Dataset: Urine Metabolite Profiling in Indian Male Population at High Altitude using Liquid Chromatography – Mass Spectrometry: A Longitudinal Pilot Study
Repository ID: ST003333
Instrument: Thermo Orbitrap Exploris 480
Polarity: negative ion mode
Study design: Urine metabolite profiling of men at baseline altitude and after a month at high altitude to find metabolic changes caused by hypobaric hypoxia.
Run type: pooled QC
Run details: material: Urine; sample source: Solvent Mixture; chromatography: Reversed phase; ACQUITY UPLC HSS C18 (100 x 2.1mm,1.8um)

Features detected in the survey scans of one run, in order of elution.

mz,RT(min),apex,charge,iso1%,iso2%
619.212,5.51,4.5e6,1,34,-
645.184,5.51,4.3e6,-,-,-
391.079,5.51,3.9e6,-,-,-
220.061,5.51,3.2e6,-,-,-
262.074,5.51,2.5e6,-,-,-
333.064,5.51,2.3e6,-,-,-
387.164,5.51,2.0e6,-,-,-
643.234,5.51,2.0e6,-,-,-
294.101,5.52,6.8e6,-,-,-
727.207,5.52,6.8e6,-,-,-
194.045,5.52,6.7e6,-,-,-
379.160,5.52,6.6e6,1,19,-
248.095,5.52,5.4e6,-,-,-
230.996,5.52,5.3e6,-,-,-
435.140,5.52,4.5e6,-,-,-
715.243,5.52,4.2e6,1,33,-
633.183,5.52,3.9e6,-,-,-
359.097,5.52,3.8e6,-,-,-
249.006,5.52,3.7e6,-,-,-
244.028,5.52,3.2e6,-,-,-
559.111,5.52,3.2e6,-,-,-
327.071,5.52,2.8e6,-,-,-
223.060,5.52,2.3e6,-,-,-
731.239,5.52,2.2e6,-,-,-
695.179,5.52,1.8e6,-,-,-
260.113,5.52,1.7e6,-,-,-
201.112,5.54,1.1e7,-,-,-
403.196,5.54,7.7e6,-,-,-
339.071,5.54,7.5e6,-,-,-
612.173,5.54,6.2e6,1,36,-
204.001,5.54,5.9e6,-,-,-
799.337,5.54,5.8e6,-,-,-
202.054,5.54,4.7e6,-,-,-
163.039,5.54,2.5e6,-,-,-
281.059,5.54,2.3e6,-,-,-
285.145,5.54,2.3e6,-,-,-
497.132,5.54,1.8e6,-,-,-
357.081,5.56,1.1e7,-,-,-
123.045,5.56,9.9e6,-,-,-
573.090,5.56,7.9e6,-,-,-
127.076,5.56,4.6e6,-,-,-
195.066,5.56,4.3e6,-,-,-
247.064,5.56,3.3e6,-,-,-
222.080,5.56,3.2e6,-,-,-
226.390,5.56,3.1e6,-,-,-
759.305,5.56,2.6e6,-,-,-
177.055,5.56,1.9e6,-,-,-
407.010,5.56,1.8e6,-,-,-
109.066,5.56,1.8e6,-,-,-
342.154,5.57,7.1e6,-,-,-
563.142,5.57,6.6e6,1,19,-
326.087,5.57,6.6e6,-,-,-
329.087,5.57,4.7e6,-,-,-
491.132,5.57,4.2e6,-,-,-
553.121,5.57,3.2e6,-,-,-
428.991,5.57,3.0e6,-,-,-
530.095,5.57,2.3e6,-,-,-
282.958,5.57,2.2e6,-,-,-
292.129,5.57,2.2e6,-,-,-
289.165,5.57,2.1e6,-,-,-
289.128,5.57,2.0e6,-,-,-
452.067,5.57,1.8e6,-,-,-
261.133,5.59,1.0e7,1,16,-
363.118,5.59,8.4e6,-,-,-
607.168,5.59,7.7e6,1,30,-
239.092,5.59,3.7e6,-,-,-
535.180,5.59,3.0e6,-,-,-
372.184,5.59,2.6e6,-,-,-
565.158,5.59,1.9e6,-,-,-
401.107,5.61,1.5e7,1,14,-
647.199,5.61,8.8e6,1,28,-
454.080,5.61,7.9e6,1,23,-
128.035,5.61,7.8e6,-,-,-
371.133,5.61,7.3e6,1,20,-
241.107,5.61,7.0e6,1,13,-
341.086,5.61,5.3e6,-,-,-
203.006,5.61,4.9e6,-,-,-
605.153,5.61,4.3e6,1,29,-
336.147,5.61,3.0e6,-,-,-
362.152,5.61,3.0e6,-,-,-
290.106,5.61,2.6e6,-,-,-
284.149,5.61,2.5e6,-,-,-
305.069,5.61,2.2e6,-,-,-
605.116,5.61,1.9e6,-,-,-
201.801,5.61,1.8e6,-,-,-
112.051,5.61,1.8e6,-,-,-
606.181,5.62,1.4e7,-,-,-
275.022,5.62,1.0e7,-,-,-
119.035,5.62,7.7e6,-,-,-
711.212,5.62,6.5e6,-,-,-
286.002,5.62,6.1e6,-,-,-
339.107,5.62,4.3e6,-,-,-
206.081,5.62,3.8e6,-,-,-
589.121,5.62,3.5e6,-,-,-
246.991,5.62,3.1e6,-,-,-
423.201,5.62,2.8e6,-,-,-
100.004,5.62,2.7e6,-,-,-
759.269,5.62,2.6e6,-,-,-
256.975,5.62,2.5e6,-,-,-
242.103,5.62,1.8e6,-,-,-
757.253,5.62,1.8e6,-,-,-
397.112,5.64,1.1e7,1,23,-
365.180,5.64,5.0e6,1,18,-
261.043,5.64,5.0e6,-,-,-
575.106,5.64,5.0e6,1,17,-
228.087,5.64,4.8e6,-,-,-
304.085,5.64,4.3e6,-,-,-
605.189,5.64,3.7e6,-,-,-
369.027,5.64,3.1e6,-,-,-
305.105,5.64,2.8e6,-,-,-
399.092,5.64,2.6e6,-,-,-
344.181,5.64,2.5e6,-,-,-
416.137,5.64,2.2e6,-,-,-
584.106,5.64,1.7e6,-,-,-
243.134,5.66,1.1e7,-,-,-
315.155,5.66,7.6e6,-,-,-
320.116,5.66,7.3e6,-,-,-
333.118,5.66,6.1e6,1,21,-
223.060,5.66,2.4e6,-,-,-
439.136,5.66,2.2e6,-,-,-
269.138,5.66,2.2e6,-,-,-
185.081,5.66,2.0e6,-,-,-
175.097,5.66,1.9e6,-,-,-
459.126,5.67,6.4e6,1,16,-
461.201,5.67,3.7e6,-,-,-
227.128,5.67,3.6e6,-,-,-
325.092,5.67,3.6e6,-,-,-
162.022,5.67,3.5e6,-,-,-
261.124,5.67,3.3e6,-,-,-
221.045,5.67,3.1e6,-,-,-
130.087,5.67,3.0e6,-,-,-
521.186,5.67,2.7e6,-,-,-
327.155,5.67,2.6e6,-,-,-
265.118,5.67,2.1e6,-,-,-
590.154,5.69,9.0e6,-,-,-
581.153,5.69,7.4e6,1,24,-
375.074,5.69,5.7e6,-,-,-
457.170,5.69,4.6e6,-,-,-
499.137,5.69,4.2e6,-,-,-
242.012,5.69,4.1e6,-,-,-
243.032,5.69,3.3e6,-,-,-
325.139,5.69,3.1e6,-,-,-
665.174,5.69,3.1e6,-,-,-
781.311,5.69,2.7e6,-,-,-
441.175,5.69,1.9e6,-,-,-
207.065,5.69,1.9e6,-,-,-
205.107,5.69,1.8e6,-,-,-
251.012,5.71,1.1e7,1,15,-
113.061,5.71,7.9e6,-,-,-
383.043,5.71,6.2e6,1,20,-
274.111,5.71,3.5e6,-,-,-
680.265,5.71,3.2e6,-,-,-
660.239,5.71,2.8e6,-,-,-
508.138,5.71,2.7e6,-,-,-
598.250,5.71,2.3e6,-,-,-
348.137,5.71,2.3e6,-,-,-
317.032,5.71,2.1e6,-,-,-
271.154,5.71,2.1e6,-,-,-
391.123,5.71,2.0e6,-,-,-
242.996,5.72,1.5e7,1,11,-
515.122,5.72,1.5e7,-,-,-
605.234,5.72,1.3e7,1,34,-
172.097,5.72,1.1e7,1,17,-
213.005,5.72,7.5e6,1,10,-
255.086,5.72,6.6e6,-,-,-
706.281,5.72,6.3e6,1,39,-
506.122,5.72,3.6e6,-,-,-
220.061,5.72,3.6e6,-,-,-
391.079,5.72,3.4e6,-,-,-
491.212,5.72,2.5e6,-,-,-
316.121,5.72,2.1e6,-,-,-
807.327,5.72,1.9e6,-,-,-
270.007,5.72,1.8e6,-,-,-
614.189,5.72,1.7e6,-,-,-
151.040,5.74,1.1e7,1,18,-
230.012,5.74,6.1e6,-,-,-
203.092,5.74,5.9e6,-,-,-
512.212,5.74,4.7e6,-,-,-
616.168,5.74,4.2e6,1,29,-
218.045,5.74,3.7e6,-,-,-
109.029,5.74,3.3e6,-,-,-
345.118,5.74,3.2e6,-,-,-
174.055,5.74,2.4e6,-,-,-
805.347,5.74,1.9e6,-,-,-
437.156,5.74,1.8e6,-,-,-
107.050,5.76,1.5e7,-,-,-
399.164,5.76,9.1e6,-,-,-
415.123,5.76,8.9e6,1,23,-
206.045,5.76,8.0e6,-,-,-
328.103,5.76,7.2e6,-,-,-
230.103,5.76,5.9e6,-,-,-
322.092,5.76,5.4e6,-,-,-
367.066,5.76,5.0e6,-,-,-
311.076,5.76,4.2e6,-,-,-
337.091,5.76,3.9e6,-,-,-
240.980,5.76,3.6e6,-,-,-
331.102,5.76,3.1e6,-,-,-
667.189,5.76,2.5e6,-,-,-
135.008,5.76,2.4e6,-,-,-
306.137,5.76,2.2e6,-,-,-
